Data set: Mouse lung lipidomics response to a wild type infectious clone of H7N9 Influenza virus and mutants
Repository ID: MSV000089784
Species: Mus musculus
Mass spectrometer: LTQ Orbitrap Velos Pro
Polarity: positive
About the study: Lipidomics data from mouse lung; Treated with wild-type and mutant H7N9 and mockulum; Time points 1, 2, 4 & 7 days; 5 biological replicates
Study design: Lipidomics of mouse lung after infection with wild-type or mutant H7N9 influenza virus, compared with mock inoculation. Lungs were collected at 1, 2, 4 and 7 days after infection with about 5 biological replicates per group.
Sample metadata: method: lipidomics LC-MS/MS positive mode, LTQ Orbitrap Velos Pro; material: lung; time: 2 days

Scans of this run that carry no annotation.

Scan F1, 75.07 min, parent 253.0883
123.0922:3 150.9258:3 168.9043:8 179.0961:3 192.9788:11 195.0332:16 197.1655:3 207.1217:6 210.9506:100 217.2083:11 225.1772:3 235.1375:60 236.2420:4

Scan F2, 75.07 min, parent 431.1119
98.9844:100 100.1124:3 208.9530:35 210.9502:17 320.9196:7 343.0172:4 361.0265:7

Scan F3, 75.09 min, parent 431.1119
125.1269:4 208.9110:9 210.9503:4 237.0588:55 307.2628:4 318.9099:50 319.8858:5 320.9219:100 322.0219:4 343.0379:15 371.1114:5 373.4170:3 412.2951:4 413.2967:26 414.3654:5

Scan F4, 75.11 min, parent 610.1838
100.1123:9 149.0450:16 167.0553:3 221.0845:28 225.0430:3 239.0950:14 266.9986:4 281.0515:14 283.2642:5 285.0100:31 299.0620:22 344.9772:4 355.0702:100 400.9850:12 415.0366:9 418.9956:6

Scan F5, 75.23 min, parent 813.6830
183.9194:100 628.6141:13 794.9946:6 795.7451:42 796.6737:4

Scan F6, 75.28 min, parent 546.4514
447.3314:100 447.9442:6 527.7241:5 528.5204:14 529.4819:19

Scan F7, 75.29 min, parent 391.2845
113.0745:32 148.9823:94 166.9683:22 260.9744:25 279.1078:100 373.4096:8

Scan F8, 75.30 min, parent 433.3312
85.1207:29 99.0759:16 127.0380:61 141.0559:66 148.9642:20 210.9418:4 275.0515:100 289.0920:100 293.0840:30 307.1521:23 319.0037:4 320.9095:32 322.9659:24 415.3719:18 416.3171:5

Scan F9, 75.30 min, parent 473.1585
100.1123:4 103.0757:5 116.9683:20 134.9788:3 195.0362:100 237.0833:41 361.1574:4 417.2198:8

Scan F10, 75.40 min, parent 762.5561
100.1123:100 184.0733:94 495.2661:7 551.3283:16 607.3909:11

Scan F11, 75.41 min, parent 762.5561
184.0172:23 607.4404:11 663.5024:100 744.7394:10 745.8291:9

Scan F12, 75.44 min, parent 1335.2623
435.4940:7 649.6052:4 768.8693:3 840.1482:4 871.7037:5 934.3019:5 940.1409:4 977.0532:4 989.3181:6 1000.0555:5 1021.2749:6 1038.1334:6 1055.7845:4 1099.4191:5 1122.9388:4 1178.1798:5 1193.3328:6 1217.1359:4 1221.0653:4 1234.0771:4 1238.1913:5 1247.6028:5 1253.2272:4 1257.4237:3 1273.6519:4 1276.0831:6 1278.3640:4 1284.5381:6 1289.3971:6 1291.5144:9 1293.7128:4 1299.4115:10 1300.9766:6 1317.3583:100 1318.3889:34 1332.7520:6

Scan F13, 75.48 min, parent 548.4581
137.0891:3 169.0935:8 179.1610:5 281.1480:5 305.1268:6 306.1646:10 329.7520:4 416.2934:4 417.2435:4 418.2401:16 431.3929:5 447.2999:9 448.3666:24 449.3254:42 460.7338:5 471.2724:7 474.3510:6 475.3785:10 485.4864:3 487.7521:4 488.4501:14 489.3421:4 490.3742:11 491.2503:5 492.3954:8 493.3598:8 503.4584:11 505.6626:3 512.4406:9 513.3936:12 514.3532:6 516.4627:3 529.6072:11 530.4469:100 531.4003:49 540.2866:6

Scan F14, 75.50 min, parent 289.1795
88.0677:10 95.0691:4 106.0338:39 107.0314:25 123.1251:4 127.0491:6 149.0932:6 161.1101:4 165.1134:5 171.1418:3 175.1137:4 187.1596:4 205.2022:5 207.0674:4 215.2055:10 225.0073:6 227.1211:7 229.0722:40 229.9643:15 231.1451:9 233.2325:3 243.1888:7 246.0615:3 247.1895:13 253.1089:6 257.1349:4 261.2746:4 271.1764:100 272.0655:22 272.7322:5

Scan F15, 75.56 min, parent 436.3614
100.1022:66 322.8267:3 324.0906:3 325.0703:4 337.3116:5 376.3602:4 391.2785:100 401.3461:3 417.5014:6 418.4270:23 419.3941:8

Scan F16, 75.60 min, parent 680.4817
550.4106:4 563.3390:6 568.4536:3 581.4830:4 606.5585:6 608.6097:3 617.5095:5 620.6118:5 622.5030:6 623.6133:5 624.5234:26 627.3485:4 635.5200:6 644.6204:6 645.6295:6 662.4893:100 663.5732:35

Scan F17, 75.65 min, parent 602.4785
142.1212:4 156.1555:24 193.2189:4 247.2632:7 263.2045:7 265.2300:14 319.2248:5 320.2454:4 407.3329:4 414.3631:5 430.3231:6 447.3636:5 460.3905:4 467.4198:4 479.4474:4 485.3362:6 503.4203:11 513.4844:5 526.5386:4 528.5022:9 529.5108:8 539.5961:4 542.4245:10 543.5258:6 544.5571:6 545.9091:6 546.6180:8 556.5909:5 557.4910:8 558.5308:4 566.6045:4 567.4132:11 583.8438:14 584.5231:100 585.5542:37 593.9087:11

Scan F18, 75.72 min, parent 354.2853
103.0681:100 175.0464:65 336.4060:7 337.2408:29

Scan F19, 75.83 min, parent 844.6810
183.9733:100 185.0325:5 547.5357:15 549.6189:5 573.5441:12 599.5448:5 659.5660:5 703.7758:4 785.6342:4 786.7938:5 808.7249:4 826.0616:4 826.7975:43 827.7847:16

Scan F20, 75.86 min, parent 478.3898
420.3244:3 432.3851:5 433.3247:100 434.2959:4 460.3984:24 461.4145:8 478.3969:13

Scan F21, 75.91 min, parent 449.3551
85.1221:27 100.1105:14 123.1097:3 141.0701:75 142.1063:73 143.1562:16 149.0360:4 150.0704:7 151.0624:4 289.2058:36 290.1600:100 291.1481:92 307.1906:7 308.2052:25 309.1765:29 389.2994:11 391.4278:9 392.8576:5 403.4569:5 413.4241:7 430.4276:5 431.4040:72 432.3693:10 433.1823:7

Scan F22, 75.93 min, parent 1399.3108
333.1083:12 376.3857:17 381.2876:9 425.3593:18 427.7734:9 503.4056:11 545.4880:14 586.3522:13 587.2954:25 617.7097:10 645.7090:12 697.6071:15 749.8987:13 753.6127:28 755.8455:8 829.7938:18 885.9747:13 972.1139:10 986.0630:21 1028.3702:14 1045.9921:8 1054.1602:29 1115.2429:14 1145.6177:31 1147.0605:50 1152.9370:11 1158.2776:27 1227.0388:9 1255.3147:25 1299.4801:8 1342.7245:14 1346.5417:22 1354.4830:28 1357.0968:8 1381.4543:76 1382.4314:100

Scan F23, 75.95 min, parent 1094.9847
399.4465:3 444.5413:3 537.5747:9 579.5109:4 603.6371:8 623.5798:3 631.3683:9 669.5027:5 715.8322:3 718.6437:3 725.6483:3 746.8431:4 762.7902:3 793.7764:25 821.7875:18 894.9888:3 928.0018:11 945.7264:3 981.2756:3 995.3403:5 1005.4358:4 1007.1620:3 1007.9890:4 1019.3314:4 1019.9924:4 1035.0707:5 1037.3495:4 1049.1189:3 1052.0892:4 1052.9418:5 1059.3640:10 1067.2300:4 1076.4065:29 1077.2234:58 1078.0786:100

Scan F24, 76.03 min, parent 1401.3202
338.3243:22 369.2782:14 411.9276:16 551.6090:19 601.7389:19 611.7634:22 665.6616:27 711.9558:29 720.7806:14 749.7588:25 750.8821:18 818.6813:36 819.8104:23 893.0959:13 914.2188:19 986.0609:31 1028.9912:34 1064.3066:16 1148.2177:34 1161.0649:12 1219.2209:23 1228.1885:22 1232.5758:19 1241.2483:31 1288.5811:28 1303.4979:15 1343.6954:28 1344.4180:17 1346.4336:27 1350.5834:20 1357.5792:24 1359.8965:13 1370.0630:25 1371.0914:14 1383.5782:100 1384.4768:47

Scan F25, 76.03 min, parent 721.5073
100.1123:22 111.1282:4 117.0939:4 123.0811:5 123.1162:5 138.0110:4 184.0731:100 185.0771:13 189.1822:4 228.0282:4 443.7249:4 523.6279:5 547.8544:5

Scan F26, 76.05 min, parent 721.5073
184.1501:20 185.1075:8 197.0423:4 327.2783:10 421.2988:7 437.3381:5 469.5208:4 515.4775:5 517.3564:6 531.4427:5 533.5302:5 535.4341:5 547.6451:5 576.4926:5 591.5342:5 601.5583:4 604.3944:6 621.3613:7 627.4774:8 647.5238:14 659.6837:11 661.4915:50 663.3301:11 664.4331:10 665.4486:6 673.8030:9 676.6934:8 677.4800:5 678.3979:4 679.6191:7 685.5841:16 686.8582:9 702.7034:18 703.6792:100 704.7550:27 712.7921:4

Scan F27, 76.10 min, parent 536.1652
100.1123:12 147.0658:4 149.0451:70 167.0556:16 221.0846:13 223.0635:9 225.0432:9 239.0950:6 281.0516:72 283.0313:4 299.0622:100 320.9200:3 326.9658:9 341.0188:7 344.9767:36 358.8454:6 359.0290:12 415.0370:13 417.8575:15

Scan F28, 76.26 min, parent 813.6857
184.0116:100 628.5532:11 753.6475:3 795.7665:36

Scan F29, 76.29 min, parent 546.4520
447.2974:100 448.0997:5 528.5399:6 529.4883:12

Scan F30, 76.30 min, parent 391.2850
71.0885:11 113.1058:33 148.9702:100 166.9610:19 261.0003:21 279.1172:100 373.3291:13

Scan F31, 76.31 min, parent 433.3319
85.1123:27 99.1028:15 127.0592:56 141.0891:66 148.9643:18 210.9665:3 275.0840:95 289.1080:100 293.1464:27 307.1699:23 318.9895:4 320.9035:32 322.8966:26 414.4003:4 415.3370:16 416.3037:4

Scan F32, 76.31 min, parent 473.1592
100.1124:5 103.0754:5 116.9682:19 195.0361:100 237.0833:42 361.1584:7 417.2198:11

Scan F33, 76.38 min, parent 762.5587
100.1124:100 184.0735:87 495.2666:8 551.3289:15 607.3923:12 663.4562:3

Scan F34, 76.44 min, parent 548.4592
123.1377:4 149.1122:3 275.2326:4 305.1057:10 306.0534:12 309.2446:3 371.1401:3 418.3094:14 431.2698:4 446.3368:5 448.3737:20 449.3278:44 450.2715:4 459.4923:4 471.4100:3 473.4419:5 474.5342:7 475.4026:10 485.3517:4 488.5128:6 489.3648:7 490.3606:14 491.2874:4 493.4489:3 502.4144:6 503.3550:9 506.5683:4 512.5397:10 513.3987:7 520.7629:4 529.7327:11 530.4697:100 531.4074:57 540.0453:7

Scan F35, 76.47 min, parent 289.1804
89.0950:4 106.1423:54 107.1102:30 127.0414:5 135.1295:4 151.1989:8 153.1079:3 159.0063:3 163.1491:6 167.0468:4 179.1055:5 185.2278:5 191.1319:6 207.0587:6 212.0978:3 215.1293:3 227.0875:11 228.2636:14 228.9892:51 230.0062:25 231.1796:19 243.1349:23 244.1161:5 247.1865:21 253.2840:3 254.0865:3 271.0782:100 272.0067:35

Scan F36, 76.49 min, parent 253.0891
95.0858:3 100.1124:7 108.9268:67 109.1013:4 116.9684:7 123.0805:3 126.9373:14 132.9631:21 149.1326:4 150.9737:5 168.9842:100 195.0364:6 195.1017:3 211.0311:17 211.1530:3 235.1652:3

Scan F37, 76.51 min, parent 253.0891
122.9581:5 139.0908:3 169.0137:7 177.1145:3 179.1552:4 193.0050:15 194.9163:17 207.1365:6 210.9449:100 217.1433:12 235.1277:56 236.1431:3

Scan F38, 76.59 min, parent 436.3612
100.0515:79 322.9119:4 324.8710:5 337.3508:4 376.3083:4 378.2852:3 390.3744:4 391.2444:100 391.9098:4 417.5001:6 418.3323:24 419.2188:7

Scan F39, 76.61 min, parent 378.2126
95.0844:6 97.0509:13 99.0272:9 100.0787:22 101.1194:7 110.9951:8 113.1378:8 115.0188:7 123.0791:7 141.0789:5 157.1119:5 169.1148:4 183.0697:4 191.1345:5 231.1324:4 248.1796:11 264.1834:3 266.2002:5 283.0376:3 291.3167:7 315.1855:12 318.2143:19 319.2893:7 320.1250:11 321.1358:5 333.2574:8 334.2511:6 335.3092:6 336.2917:7 342.3011:8 343.1985:16 350.3047:4 359.3798:10 360.2240:100 361.2001:44 362.1261:6

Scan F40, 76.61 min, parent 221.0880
102.9526:3 104.9682:8 116.9683:6 118.9839:77 132.9995:5 161.0308:50 179.0414:17 221.0880:100
